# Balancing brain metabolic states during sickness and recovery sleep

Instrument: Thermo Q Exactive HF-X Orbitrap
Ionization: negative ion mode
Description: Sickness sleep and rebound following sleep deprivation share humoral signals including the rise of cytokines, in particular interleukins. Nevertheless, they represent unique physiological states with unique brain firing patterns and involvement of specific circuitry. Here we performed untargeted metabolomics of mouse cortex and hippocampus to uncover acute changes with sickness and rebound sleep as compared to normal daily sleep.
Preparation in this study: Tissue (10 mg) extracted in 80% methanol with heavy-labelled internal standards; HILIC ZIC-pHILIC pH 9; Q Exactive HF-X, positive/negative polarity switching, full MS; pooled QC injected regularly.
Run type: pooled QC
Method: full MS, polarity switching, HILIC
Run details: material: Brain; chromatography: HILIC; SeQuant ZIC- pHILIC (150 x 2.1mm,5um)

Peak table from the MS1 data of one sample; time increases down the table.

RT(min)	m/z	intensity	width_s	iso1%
18.53	94.990	2.3e6	21	-
18.53	171.139	1.4e6	12	-
18.53	166.051	3.3e5	674	13
18.55	115.076	4.3e6	6	-
18.55	101.061	4.1e6	9	-
18.55	219.175	3.0e6	7	-
18.55	78.959	2.8e6	9	-
18.55	73.029	1.9e6	8	-
18.55	89.024	9.7e5	8	-
18.57	121.029	4.1e6	10	-
18.59	174.964	3.2e5	7	-
18.61	94.993	6.2e5	7	-
18.62	157.123	4.1e6	9	-
18.62	128.035	2.3e6	19	-
18.62	548.854	3.8e5	124	-
18.64	94.981	4.4e6	11	-
18.64	93.034	3.8e6	11	-
18.64	78.959	3.0e6	6	-
18.64	176.961	1.4e6	17	-
18.64	89.024	1.0e6	11	-
18.64	174.952	9.1e5	15	-
18.64	93.001	8.5e5	6	-
18.66	219.175	3.0e6	10	-
18.66	94.990	2.2e6	7	-
18.66	216.925	9.5e5	41	-
18.68	73.029	1.9e6	11	-
18.70	93.035	4.0e6	14	-
18.70	84.009	1.3e6	10	-
18.72	138.020	3.6e6	11	-
18.74	128.035	2.4e6	6	-
18.76	101.061	4.0e6	12	-
18.76	78.959	2.9e6	12	-
18.77	115.076	4.5e6	12	-
18.77	157.123	4.4e6	12	-
18.77	121.029	4.0e6	8	-
18.77	94.992	2.0e6	14	-
18.81	138.020	3.6e6	8	-
18.83	234.936	1.5e6	126	-
18.83	176.961	1.4e6	6	-
18.83	174.939	8.1e5	16	-
18.89	171.139	1.7e6	19	-
18.89	166.994	1.4e6	58	-
18.89	174.953	8.2e5	14	-
18.89	550.843	5.7e5	86	-
18.93	121.029	4.0e6	8	-
18.93	129.092	2.3e6	32	-
18.93	374.879	1.8e6	93	3
18.93	93.001	9.5e5	47	-
18.94	174.976	5.4e5	18	-
18.96	115.040	8.5e5	48	-
18.98	115.076	4.2e6	23	-
18.98	93.034	4.0e6	10	-
18.98	101.061	3.8e6	18	-
18.98	138.020	3.6e6	30	-
18.98	143.108	3.2e6	16	-
18.98	96.970	1.4e6	14	-
19.00	115.076	4.2e6	3	-
19.00	121.029	3.8e6	20	-
19.02	392.877	1.4e6	142	6
19.02	94.993	9.4e5	15	-
19.06	84.009	1.3e6	109	-
19.06	83.025	4.6e5	15	-
19.08	109.041	5.5e5	43	-
19.11	106.041	5.3e5	24	-
19.13	196.939	2.9e6	24	1
19.13	96.960	4.0e5	15	-
19.17	394.884	4.0e5	18	-
19.19	73.029	1.9e6	11	-
19.21	234.923	3.2e6	17	-
19.21	252.934	1.4e6	17	-
19.21	105.936	5.4e5	10	-
19.21	330.911	4.8e5	16	-
19.21	100.986	3.8e5	53	-
19.21	312.901	3.3e5	15	-
19.25	297.153	4.0e5	11	17
19.27	265.148	2.5e6	10	12
19.27	311.169	9.6e5	13	17
19.27	325.184	9.3e5	13	17
19.27	339.200	4.6e5	13	18
19.29	255.233	2.5e6	61	-
19.29	283.264	1.7e6	26	-
19.30	135.945	5.5e5	9	-
19.30	264.160	4.0e5	30	17
19.30	235.121	3.5e5	9	12
19.32	93.035	4.0e6	10	-
19.32	116.928	7.1e5	16	-
19.32	112.986	6.7e5	204	-
19.34	101.061	3.8e6	8	-
19.34	96.970	1.4e6	17	-
19.34	205.160	7.8e5	10	13
19.36	115.076	4.3e6	7	-
19.36	248.973	1.2e6	9	-
19.36	172.958	7.8e5	54	-
19.36	105.936	7.4e5	20	-
19.36	233.191	3.7e5	8	16
19.38	143.108	3.2e6	16	-
19.38	170.997	4.1e5	44	-
19.40	101.061	4.0e6	5	-
19.40	116.928	9.6e5	17	-
19.40	89.024	9.2e5	17	-
19.40	194.906	5.8e5	29	-
19.44	129.092	2.4e6	9	-
19.48	157.123	4.5e6	45	-
19.48	138.020	3.6e6	12	-
19.48	128.035	2.8e6	35	-
19.50	87.045	3.0e6	6	-
19.53	115.076	4.4e6	31	-
19.53	121.029	4.2e6	18	-
19.53	93.035	4.0e6	17	-
19.53	73.029	2.0e6	9	-
19.53	112.986	6.7e5	8	-
19.53	141.011	5.2e5	9	7
19.55	351.311	6.7e5	38	-
19.55	137.940	5.0e5	16	-
19.61	73.029	2.0e6	9	-
19.65	121.029	4.1e6	10	-
19.65	138.020	3.4e6	6	-
19.65	129.092	2.3e6	6	-
19.69	95.980	4.0e5	424	-
19.71	78.959	5.2e5	6	-
19.73	106.041	8.6e5	7	-
19.74	174.957	2.4e6	6	-
19.74	96.970	1.6e6	45	-
19.76	157.123	4.3e6	5	-
19.76	135.945	1.8e6	40	4
19.76	89.024	9.2e5	15	-
19.76	233.872	5.3e5	42	-
19.80	138.020	3.4e6	7	-
19.80	128.035	3.0e6	18	-
19.80	129.092	2.4e6	7	-
19.82	115.040	8.3e5	29	-
19.84	76.970	3.8e5	92	-
19.88	157.123	4.5e6	18	-
19.88	138.020	3.3e6	16	-
19.88	143.108	3.1e6	29	-
19.88	87.045	3.1e6	18	-
19.90	129.092	2.3e6	16	-
19.98	115.076	4.5e6	15	-
19.99	93.035	4.0e6	15	-
19.99	87.045	3.2e6	8	-
19.99	105.056	4.1e5	23	-
20.03	101.061	4.0e6	15	-
20.05	174.041	1.9e6	36	-
20.07	93.035	3.6e6	7	-
20.11	121.029	4.1e6	8	-
20.13	138.020	3.5e6	6	-
20.13	87.045	3.3e6	10	-
20.13	171.139	1.7e6	152	-
20.13	166.994	1.4e6	30	-
20.13	93.001	8.3e5	43	-
20.13	152.035	5.6e5	23	-
20.13	133.014	3.6e5	137	-
20.15	93.034	4.0e6	13	-
20.15	129.092	2.6e6	31	-
20.15	174.041	2.3e6	82	7
20.26	87.045	3.4e6	8	-
20.26	115.040	8.8e5	29	-
20.28	143.108	3.3e6	29	-
20.30	106.041	1.3e6	6	-
20.38	121.029	4.1e6	9	-
20.42	166.994	1.3e6	63	-
20.46	138.020	3.5e6	18	-
20.46	151.040	7.5e5	17	-
20.48	101.061	4.5e6	20	-
20.48	121.029	4.2e6	24	-
20.48	93.035	4.0e6	16	-
20.48	87.045	3.3e6	18	-
20.49	105.056	4.4e5	30	-
20.51	115.076	4.4e6	6	-
20.53	138.020	3.5e6	7	-
20.55	87.045	3.1e6	7	-
20.55	89.024	1.2e6	33	-
20.57	93.035	3.9e6	10	-
20.59	255.233	2.7e6	39	-
20.59	152.035	5.4e5	87	-
20.59	85.029	5.2e5	82	-
20.63	121.029	4.1e6	10	-
20.65	101.061	4.4e6	13	-
20.65	73.029	2.2e6	22	-
20.65	85.029	6.3e5	7	5
20.67	87.045	3.5e6	15	-
20.67	283.264	2.0e6	73	-
20.67	129.056	5.1e5	643	-
20.69	143.108	3.2e6	9	-
20.76	106.041	2.1e6	7	6
20.78	115.076	4.4e6	7	-
20.78	121.029	3.8e6	10	-
20.78	93.035	3.4e6	8	-
20.82	109.041	8.7e5	12	-
20.82	107.036	5.8e5	5	-
20.82	136.051	3.4e5	8	-
20.82	132.057	3.3e5	9	-
20.82	121.052	3.2e5	6	-
20.82	148.052	3.1e5	8	-
20.84	138.020	3.4e6	10	-
20.84	129.092	2.4e6	10	-
20.86	87.045	3.5e6	6	-
20.86	165.019	4.2e5	468	9
20.90	101.061	4.1e6	5	-
20.94	101.061	4.3e6	13	-
